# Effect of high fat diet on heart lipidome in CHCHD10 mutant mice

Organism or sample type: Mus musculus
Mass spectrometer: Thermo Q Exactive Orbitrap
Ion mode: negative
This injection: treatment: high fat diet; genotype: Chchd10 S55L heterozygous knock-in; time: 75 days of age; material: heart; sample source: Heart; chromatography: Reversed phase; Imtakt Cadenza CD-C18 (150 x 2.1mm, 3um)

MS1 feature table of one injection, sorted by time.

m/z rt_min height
845.4699 14.60 6.7e4
1288.7368 14.60 5.0e4
1155.4843 14.60 4.2e4
1261.7185 14.60 3.5e4
909.5532 14.64 1.7e5
797.5346 14.64 1.0e5
842.5153 14.64 9.6e4
924.5765 14.64 4.2e4
806.5351 14.66 3.4e4
396.1460 14.68 3.4e4
446.3766 14.76 6.6e4
557.4572 14.76 6.5e4
804.4799 14.78 5.0e4
968.5638 14.78 4.9e4
254.0644 14.78 3.4e4
1031.4646 14.78 3.2e4
782.4982 14.80 3.2e5
901.5069 14.80 3.1e5
836.5474 14.80 2.5e5
918.4978 14.80 1.5e5
969.4930 14.80 9.1e4
748.5136 14.80 8.8e4
1004.1867 14.80 6.0e4
891.4789 14.80 4.5e4
986.4813 14.80 4.3e4
904.5341 14.82 4.6e4
963.4777 14.82 4.5e4
1044.4945 14.82 3.7e4
1139.4982 14.82 3.4e4
900.5764 14.84 2.6e5
1132.4669 14.84 4.7e4
1105.4770 14.84 3.4e4
1184.4802 14.84 3.4e4
558.4604 14.84 3.4e4
790.5403 14.86 1.3e5
1083.4724 14.86 3.5e4
964.5392 14.88 7.2e4
910.5142 14.88 7.0e4
908.5185 14.90 2.1e5
934.5214 14.90 2.0e5
